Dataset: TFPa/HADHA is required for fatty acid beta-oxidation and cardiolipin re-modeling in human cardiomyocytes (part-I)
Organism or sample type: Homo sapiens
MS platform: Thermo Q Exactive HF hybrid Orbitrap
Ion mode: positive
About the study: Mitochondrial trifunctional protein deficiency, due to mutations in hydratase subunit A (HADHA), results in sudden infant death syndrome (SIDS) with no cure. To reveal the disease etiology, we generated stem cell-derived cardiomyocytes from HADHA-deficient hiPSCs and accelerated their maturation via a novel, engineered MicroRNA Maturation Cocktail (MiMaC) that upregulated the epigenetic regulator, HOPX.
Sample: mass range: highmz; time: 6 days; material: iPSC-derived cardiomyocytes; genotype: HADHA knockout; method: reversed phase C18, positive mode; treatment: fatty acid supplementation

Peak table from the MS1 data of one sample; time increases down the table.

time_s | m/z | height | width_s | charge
547 | 1567.963 | 1.3e5 | 6 | 1
547 | 1685.884 | 4.7e4 | 10 | 1
547 | 1390.976 | 4.5e4 | 8 | 1
547 | 1523.872 | 4.3e4 | 5 | 1
547 | 1374.951 | 4.2e4 | 12 | 1
547 | 1524.997 | 3.5e5 | 10 | 1
548 | 1421.946 | 3.8e5 | 9 | 1
548 | 1533.397 | 3.7e4 | 3 | -
549 | 1401.973 | 1.8e5 | 8 | -
549 | 1517.441 | 1.5e5 | 13 | -
549 | 1552.889 | 9.6e4 | 5 | -
549 | 1480.928 | 9.5e4 | 3 | 2
549 | 1607.837 | 8.0e4 | 4 | 1
549 | 1479.424 | 7.0e4 | 3 | -
549 | 1551.387 | 6.9e4 | 2 | 2
549 | 1485.897 | 5.5e4 | 3 | 1
549 | 1479.917 | 5.3e4 | 5 | -
549 | 1665.796 | 4.7e4 | 2 | 1
549 | 1727.759 | 4.1e4 | 2 | -
549 | 1625.904 | 4.0e4 | 3 | -
549 | 1663.839 | 3.8e4 | 3 | -
549 | 1549.884 | 1.9e5 | 4 | 1
549 | 1470.442 | 1.2e5 | 4 | -
549 | 1492.432 | 1.1e5 | 5 | -
549 | 1546.409 | 7.5e4 | 5 | -
549 | 1521.383 | 5.8e4 | 4 | -
549 | 1464.918 | 5.2e4 | 5 | -
549 | 1468.431 | 4.3e4 | 4 | -
549 | 1683.875 | 4.0e4 | 7 | -
549 | 1696.821 | 3.9e4 | 3 | 1
549 | 1544.462 | 3.9e4 | 5 | -
549 | 1647.862 | 3.6e4 | 2 | 1
551 | 1504.019 | 2.5e5 | 8 | -
551 | 1506.442 | 2.4e5 | 7 | -
551 | 1534.911 | 1.6e5 | 3 | 1
551 | 1634.859 | 1.5e5 | 13 | 1
551 | 1530.441 | 1.2e5 | 5 | -
551 | 1590.898 | 7.8e4 | 4 | -
551 | 1471.445 | 7.6e4 | 3 | -
551 | 1480.433 | 7.2e4 | 5 | -
551 | 1402.974 | 6.9e4 | 7 | -
551 | 1553.897 | 6.5e4 | 7 | -
551 | 1521.460 | 6.4e4 | 2 | -
551 | 1463.920 | 5.7e4 | 4 | -
551 | 1592.365 | 5.6e4 | 3 | 2
551 | 1694.812 | 5.5e4 | 5 | 1
551 | 1587.876 | 4.7e4 | 2 | -
551 | 1598.385 | 3.9e4 | 3 | 1
551 | 1623.865 | 3.8e4 | 3 | 1
551 | 1635.353 | 3.8e4 | 6 | -
551 | 1621.861 | 3.8e4 | 3 | -
551 | 1416.991 | 4.3e5 | 9 | 1
551 | 1505.936 | 3.1e5 | 5 | -
551 | 1495.450 | 2.9e5 | 6 | -
551 | 1429.992 | 1.6e5 | 5 | 1
551 | 1535.411 | 1.1e5 | 4 | -
551 | 1503.429 | 9.6e4 | 3 | -
551 | 1545.051 | 8.3e4 | 6 | -
551 | 1562.886 | 6.7e4 | 2 | 2
551 | 1644.884 | 6.2e4 | 3 | -
551 | 1618.383 | 6.0e4 | 5 | -
551 | 1510.410 | 5.8e4 | 4 | -
551 | 1373.945 | 5.8e4 | 2 | -
551 | 1566.404 | 4.8e4 | 2 | -
551 | 1594.374 | 4.6e4 | 3 | -
551 | 1513.081 | 4.5e4 | 7 | -
551 | 1584.383 | 4.2e4 | 3 | -
552 | 1561.410 | 4.9e4 | 3 | -
552 | 1604.876 | 5.7e4 | 5 | -
552 | 1648.360 | 4.9e4 | 2 | -
552 | 1505.438 | 3.1e5 | 6 | -
552 | 1578.404 | 1.1e5 | 3 | -
552 | 1549.416 | 6.8e4 | 4 | -
552 | 1499.419 | 3.9e4 | 7 | 1
552 | 1494.444 | 4.2e5 | 6 | -
552 | 1482.951 | 3.0e5 | 4 | 2
552 | 1546.903 | 1.5e5 | 3 | -
552 | 1534.409 | 1.3e5 | 4 | -
552 | 1590.878 | 8.7e4 | 4 | 1
552 | 1581.903 | 8.3e4 | 1 | -
552 | 1528.018 | 7.8e4 | 5 | 1
552 | 1573.401 | 7.6e4 | 6 | -
552 | 1509.950 | 7.1e4 | 3 | -
552 | 1556.414 | 7.0e4 | 2 | -
552 | 1550.003 | 6.1e4 | 1 | -
552 | 1587.919 | 6.0e4 | 4 | -
552 | 1568.410 | 5.5e4 | 3 | -
552 | 1531.908 | 5.5e4 | 1 | -
552 | 1539.923 | 5.3e4 | 4 | -
552 | 1639.871 | 5.1e4 | 1 | -
552 | 1595.378 | 5.1e4 | 4 | -
552 | 1630.849 | 5.1e4 | 9 | -
552 | 1543.434 | 4.9e4 | 6 | -
552 | 1539.401 | 4.7e4 | 4 | -
552 | 1608.380 | 4.5e4 | 3 | -
552 | 1511.061 | 4.2e4 | 3 | -
553 | 1545.410 | 9.7e4 | 2 | -
553 | 1469.127 | 2.3e5 | 5 | -
553 | 1471.238 | 1.2e5 | 5 | -
553 | 1527.913 | 1.1e5 | 7 | -
553 | 1615.897 | 9.9e4 | 9 | -
553 | 1470.298 | 8.7e4 | 5 | -
553 | 1606.377 | 8.5e4 | 4 | 2
553 | 1594.883 | 7.7e4 | 5 | -
553 | 1788.234 | 7.6e4 | 4 | 1
553 | 1565.897 | 7.3e4 | 7 | -
553 | 1614.867 | 4.8e4 | 5 | -
553 | 1426.076 | 4.6e4 | 4 | -
553 | 1585.392 | 4.6e4 | 3 | -
553 | 1489.430 | 4.4e4 | 1 | 1
553 | 1581.379 | 4.2e4 | 2 | -
553 | 1504.934 | 3.3e5 | 5 | -
553 | 1470.186 | 2.8e5 | 5 | -
553 | 1540.104 | 2.5e5 | 4 | 1
553 | 1485.467 | 2.5e5 | 4 | -
553 | 1546.056 | 1.2e5 | 2 | -
553 | 1433.981 | 1.1e5 | 4 | -
553 | 1523.414 | 1.1e5 | 6 | -
553 | 1452.268 | 1.1e5 | 4 | 1
553 | 1475.074 | 1.0e5 | 3 | -
553 | 1569.878 | 9.5e4 | 6 | 1
553 | 1472.459 | 9.5e4 | 4 | -
553 | 1555.116 | 8.7e4 | 4 | -
553 | 1553.402 | 7.7e4 | 7 | 1
553 | 1469.434 | 6.3e4 | 10 | -
553 | 1527.092 | 6.2e4 | 2 | 3
554 | 1501.431 | 7.8e4 | 5 | 1
554 | 1579.410 | 6.8e4 | 8 | -
554 | 1524.420 | 7.6e4 | 4 | -
555 | 1453.097 | 3.4e5 | 4 | 1
555 | 1511.921 | 3.2e5 | 6 | 1
555 | 1470.124 | 3.0e5 | 5 | -
555 | 1539.096 | 2.9e5 | 4 | -
555 | 1504.443 | 2.7e5 | 5 | -
555 | 1452.203 | 2.6e5 | 5 | 1
555 | 1469.234 | 2.6e5 | 4 | 1
555 | 1493.442 | 2.5e5 | 8 | -
555 | 1514.931 | 2.4e5 | 3 | 2
555 | 1546.918 | 2.4e5 | 2 | 2
555 | 1516.439 | 2.3e5 | 1 | -
555 | 1482.449 | 1.9e5 | 8 | -
555 | 1484.962 | 1.9e5 | 5 | 1
555 | 1474.189 | 1.7e5 | 5 | 1
555 | 1499.054 | 1.6e5 | 5 | -
555 | 1576.397 | 1.6e5 | 8 | 1
555 | 1553.116 | 1.6e5 | 4 | 1
555 | 1533.905 | 1.4e5 | 7 | -
555 | 1486.465 | 1.4e5 | 5 | 2
555 | 1512.428 | 1.4e5 | 4 | 2
555 | 1528.436 | 1.3e5 | 2 | 1
555 | 1585.923 | 1.3e5 | 3 | 1
555 | 1574.391 | 1.3e5 | 4 | -
555 | 1637.870 | 1.3e5 | 7 | -
555 | 1544.413 | 1.3e5 | 5 | -
555 | 1554.903 | 1.2e5 | 6 | -
555 | 1526.428 | 1.1e5 | 7 | -
555 | 1526.908 | 1.1e5 | 5 | -
555 | 1491.446 | 9.9e4 | 2 | -
555 | 1557.919 | 9.4e4 | 6 | -
555 | 1551.889 | 9.4e4 | 2 | -
555 | 1607.892 | 9.4e4 | 2 | -
555 | 1568.915 | 9.1e4 | 5 | -
555 | 1571.886 | 8.8e4 | 3 | 1
555 | 1605.373 | 8.5e4 | 2 | 2
555 | 1552.405 | 8.4e4 | 2 | -
555 | 1522.414 | 8.2e4 | 2 | -
555 | 1536.418 | 8.2e4 | 4 | -
555 | 1639.876 | 7.8e4 | 6 | -
555 | 1567.414 | 7.6e4 | 3 | -
555 | 1644.891 | 7.4e4 | 9 | 1
555 | 1528.907 | 7.2e4 | 3 | -
555 | 1558.417 | 7.1e4 | 6 | -
555 | 1613.871 | 6.8e4 | 7 | -
555 | 1566.891 | 6.1e4 | 4 | -
555 | 1582.388 | 6.0e4 | 2 | -
555 | 1676.841 | 5.9e4 | 1 | -
555 | 1616.380 | 5.7e4 | 6 | 2
555 | 1636.355 | 5.4e4 | 2 | -
555 | 1300.911 | 5.1e4 | 4 | -
555 | 1482.028 | 1.5e5 | 6 | -
555 | 1589.909 | 1.4e5 | 7 | -
555 | 1555.408 | 6.7e4 | 7 | -
555 | 1604.901 | 7.7e4 | 2 | -
556 | 1536.927 | 8.8e4 | 4 | -
556 | 1586.395 | 7.3e4 | 3 | -
556 | 1598.390 | 5.1e4 | 1 | -
556 | 1569.410 | 4.6e4 | 8 | -
556 | 1624.869 | 4.2e4 | 6 | -
556 | 1610.393 | 3.7e4 | 3 | -
556 | 1555.910 | 9.1e4 | 6 | 1
556 | 1434.980 | 6.4e4 | 2 | 1
556 | 1597.898 | 6.2e4 | 8 | -
556 | 1567.914 | 6.2e4 | 7 | -
556 | 1583.395 | 5.4e4 | 5 | -
556 | 1583.894 | 4.9e4 | 2 | -
556 | 1594.391 | 4.7e4 | 4 | -
556 | 1432.004 | 4.4e4 | 5 | -
556 | 1686.344 | 4.4e4 | 3 | -
556 | 1585.401 | 4.3e4 | 2 | -
556 | 1665.339 | 3.7e4 | 3 | -
556 | 1660.366 | 3.7e4 | 7 | -
557 | 1529.935 | 7.4e4 | 2 | -
557 | 1602.389 | 4.6e4 | 2 | -
557 | 1607.384 | 5.8e4 | 6 | -
557 | 1414.978 | 5.5e4 | 4 | -
557 | 1648.873 | 5.3e4 | 7 | -
557 | 1564.893 | 5.2e4 | 4 | -
557 | 1627.845 | 3.8e4 | 2 | -
557 | 1509.467 | 4.2e5 | 6 | 2
557 | 1530.949 | 2.1e5 | 7 | 2
557 | 1633.854 | 1.5e5 | 13 | -
557 | 1559.926 | 1.2e5 | 6 | 2
557 | 1636.861 | 1.2e5 | 11 | -
557 | 1557.416 | 7.5e4 | 9 | -
557 | 1537.428 | 3.9e4 | 5 | 1
557 | 1552.907 | 3.8e4 | 4 | -
558 | 1521.464 | 2.4e5 | 7 | -
558 | 1589.409 | 1.5e5 | 9 | 1
558 | 1590.909 | 1.4e5 | 8 | -
558 | 1748.358 | 1.3e5 | 3 | 1
558 | 1538.944 | 8.2e4 | 6 | 1
558 | 1596.891 | 7.4e4 | 9 | -
558 | 1665.454 | 7.0e4 | 2 | 1
558 | 1692.817 | 6.9e4 | 6 | 1
558 | 1574.441 | 6.3e4 | 5 | -
558 | 1751.364 | 6.2e4 | 3 | -
558 | 1648.367 | 6.1e4 | 7 | 1
558 | 1614.875 | 5.8e4 | 3 | -
558 | 1654.850 | 5.3e4 | 2 | 1
558 | 1595.384 | 5.2e4 | 3 | 1
558 | 1599.403 | 5.0e4 | 6 | -
558 | 1496.199 | 4.5e4 | 6 | -
558 | 1572.422 | 4.5e4 | 3 | -
558 | 1540.435 | 4.3e4 | 4 | -
558 | 1751.769 | 4.3e4 | 4 | -
558 | 1644.365 | 4.3e4 | 1 | 1
558 | 1566.408 | 4.2e4 | 8 | -
558 | 1565.108 | 3.8e4 | 6 | 1
558 | 1659.873 | 1.1e5 | 8 | -
558 | 1528.937 | 7.9e4 | 4 | -
558 | 1643.888 | 5.6e4 | 6 | -
558 | 1632.898 | 5.5e4 | 5 | -
558 | 1413.975 | 5.4e4 | 2 | -
558 | 1431.003 | 5.0e4 | 4 | -
558 | 1570.422 | 4.5e4 | 6 | -
558 | 1608.388 | 4.3e4 | 6 | -
558 | 1582.914 | 4.2e4 | 6 | -
558 | 1647.366 | 3.9e4 | 6 | 2
558 | 1566.918 | 3.8e4 | 4 | -
558 | 1550.425 | 3.6e4 | 3 | -
558 | 1534.474 | 8.8e4 | 4 | -
558 | 1617.891 | 7.8e4 | 8 | 2
558 | 1620.894 | 6.4e4 | 5 | -
558 | 1632.396 | 6.2e4 | 5 | -
558 | 1705.842 | 4.5e4 | 4 | 1
558 | 1664.454 | 4.2e4 | 2 | -
558 | 1678.847 | 4.1e4 | 5 | -
558 | 1657.855 | 4.1e4 | 8 | -
558 | 1615.398 | 4.0e4 | 7 | -
558 | 1601.405 | 3.6e4 | 4 | -
559 | 1694.817 | 6.1e4 | 7 | -
559 | 1598.898 | 5.6e4 | 5 | -
559 | 1600.904 | 4.8e4 | 6 | -
559 | 1572.923 | 4.8e4 | 4 | -
559 | 1674.863 | 3.6e4 | 2 | -
559 | 1543.448 | 3.7e4 | 4 | -
559 | 1619.389 | 7.4e4 | 6 | 2
559 | 1542.949 | 5.4e4 | 6 | -
559 | 1775.789 | 3.7e4 | 2 | 1
559 | 1601.915 | 2.2e5 | 6 | 1
559 | 1532.454 | 1.9e5 | 7 | 1
559 | 1522.478 | 1.6e5 | 5 | 1
559 | 1532.960 | 1.5e5 | 8 | 2
559 | 1660.877 | 1.5e5 | 7 | 1
559 | 1544.462 | 1.4e5 | 5 | 1
559 | 1537.939 | 9.1e4 | 8 | -
559 | 1573.438 | 7.8e4 | 5 | 2
559 | 1631.893 | 7.6e4 | 3 | -
559 | 1595.892 | 6.8e4 | 6 | -
559 | 1602.418 | 6.6e4 | 4 | 1
559 | 1638.878 | 6.5e4 | 6 | -
559 | 1695.818 | 6.3e4 | 3 | 1
559 | 1691.817 | 6.3e4 | 7 | -
559 | 1691.357 | 5.4e4 | 2 | -
559 | 1722.832 | 4.4e4 | 5 | 1
559 | 1633.397 | 4.2e4 | 6 | -
559 | 1592.888 | 4.1e4 | 2 | 1
559 | 1621.892 | 4.0e4 | 3 | 1
559 | 1688.892 | 4.0e4 | 11 | -
559 | 1640.881 | 3.8e4 | 3 | -
559 | 1701.843 | 3.8e4 | 7 | 1
559 | 1649.864 | 3.7e4 | 6 | -
559 | 1720.836 | 7.3e4 | 7 | -
559 | 1717.830 | 5.9e4 | 7 | 1
559 | 1534.966 | 5.0e4 | 3 | -
559 | 1540.952 | 4.9e4 | 4 | -
559 | 1677.841 | 4.0e4 | 6 | -
559 | 1583.402 | 3.7e4 | 4 | -
559 | 1729.855 | 3.6e4 | 3 | 1
559 | 1611.936 | 3.6e4 | 5 | -
559 | 1675.836 | 3.6e4 | 6 | -
559 | 1678.347 | 3.6e4 | 4 | 1
560 | 1567.932 | 3.8e4 | 2 | -
560 | 1686.897 | 5.2e4 | 10 | -
560 | 1606.899 | 3.8e4 | 3 | 1
561 | 1586.942 | 5.1e4 | 3 | -
561 | 1439.997 | 8.1e4 | 6 | -
561 | 1461.979 | 6.5e4 | 7 | 1
561 | 1687.894 | 4.3e4 | 12 | -
561 | 1779.791 | 4.2e4 | 7 | -
561 | 1745.858 | 3.9e4 | 9 | -
561 | 1719.834 | 7.6e4 | 7 | -
562 | 1629.930 | 4.9e4 | 6 | -
562 | 1548.987 | 4.6e4 | 2 | -
562 | 1569.964 | 3.8e4 | 2 | -
562 | 1605.908 | 3.6e4 | 2 | -
562 | 1570.966 | 3.8e4 | 3 | -
565 | 1521.053 | 3.4e5 | 8 | -
565 | 1569.978 | 1.3e5 | 6 | -
565 | 1628.937 | 7.4e4 | 10 | -
565 | 1507.038 | 5.4e4 | 5 | 1
565 | 1466.013 | 3.8e4 | 8 | -
565 | 1527.014 | 3.1e5 | 8 | 1
565 | 1488.003 | 4.0e4 | 5 | 1
565 | 1547.994 | 1.9e5 | 7 | 1
565 | 1523.063 | 1.3e5 | 8 | 1
565 | 1570.982 | 1.3e5 | 6 | 1
565 | 1629.942 | 6.4e4 | 6 | -
565 | 1627.938 | 5.5e4 | 7 | -
565 | 1529.021 | 5.7e4 | 7 | -
565 | 1685.896 | 3.7e4 | 6 | -
567 | 1522.058 | 2.7e5 | 9 | -
567 | 1397.947 | 6.9e4 | 10 | -
567 | 1470.944 | 4.0e4 | 6 | -
568 | 1467.924 | 7.2e4 | 8 | 1
568 | 1674.385 | 3.7e4 | 8 | 1
569 | 1469.939 | 5.6e4 | 8 | -
570 | 1445.941 | 8.2e4 | 6 | 1
570 | 1610.862 | 4.7e4 | 6 | 1
570 | 1590.415 | 4.0e4 | 7 | -
570 | 1402.984 | 3.4e5 | 6 | -
570 | 1493.942 | 3.1e5 | 7 | 1
570 | 1420.011 | 2.9e5 | 5 | 1
570 | 1423.962 | 2.6e5 | 8 | 1
570 | 1495.457 | 9.8e4 | 7 | -
570 | 1552.901 | 9.8e4 | 5 | 1
570 | 1532.454 | 7.8e4 | 6 | -
570 | 1375.965 | 7.4e4 | 8 | 1
570 | 1392.992 | 6.7e4 | 7 | 1
570 | 1696.831 | 6.3e4 | 10 | -
570 | 1701.405 | 5.6e4 | 8 | -
570 | 1473.460 | 5.1e4 | 5 | -
570 | 1553.023 | 4.8e4 | 3 | -
571 | 1472.959 | 3.5e5 | 4 | -
571 | 1547.067 | 7.0e4 | 5 | -
571 | 1531.041 | 5.8e4 | 4 | -
571 | 1398.950 | 5.1e4 | 9 | -
571 | 1690.819 | 4.3e4 | 3 | -
571 | 1484.964 | 1.6e5 | 6 | -
571 | 1551.900 | 1.0e5 | 7 | -
571 | 1483.451 | 8.8e4 | 6 | -
571 | 1536.421 | 8.6e4 | 4 | 1
571 | 1554.908 | 7.0e4 | 8 | -
571 | 1600.911 | 5.5e4 | 2 | -
571 | 1552.020 | 5.1e4 | 6 | -
571 | 1609.857 | 4.7e4 | 6 | -
571 | 1698.838 | 4.4e4 | 6 | -
571 | 1615.884 | 3.9e4 | 6 | 1
571 | 1631.852 | 3.7e4 | 6 | -
571 | 1680.358 | 3.7e4 | 2 | -
571 | 1557.423 | 3.6e4 | 7 | 1
571 | 1472.455 | 5.9e4 | 5 | -
571 | 1583.920 | 3.8e4 | 1 | -
572 | 1546.430 | 5.7e4 | 3 | -
572 | 1652.377 | 3.8e4 | 3 | -
572 | 1496.460 | 2.0e5 | 6 | 1
572 | 1549.932 | 1.9e5 | 5 | 1
572 | 1403.987 | 1.4e5 | 5 | 1
572 | 1635.872 | 1.3e5 | 9 | 1
572 | 1536.925 | 1.2e5 | 6 | 1
572 | 1638.877 | 1.2e5 | 9 | -
572 | 1578.414 | 1.1e5 | 7 | 1
572 | 1695.829 | 8.5e4 | 8 | -
572 | 1483.951 | 8.0e4 | 5 | 2
572 | 1518.453 | 7.6e4 | 5 | 1
572 | 1593.894 | 7.6e4 | 5 | 1
572 | 1565.903 | 7.0e4 | 6 | 1
572 | 1533.954 | 6.9e4 | 2 | -
572 | 1587.935 | 6.7e4 | 4 | -
572 | 1524.418 | 6.0e4 | 4 | 1
572 | 1571.891 | 5.9e4 | 7 | 1
572 | 1504.444 | 5.8e4 | 3 | 1
572 | 1548.427 | 5.0e4 | 6 | 2
572 | 1596.392 | 4.9e4 | 2 | 2
572 | 1548.077 | 4.8e4 | 6 | -
572 | 1700.402 | 4.7e4 | 9 | -
572 | 1493.448 | 4.6e4 | 5 | -
572 | 1614.880 | 4.5e4 | 3 | -
572 | 1629.850 | 4.5e4 | 3 | 1
572 | 1556.925 | 4.3e4 | 6 | -
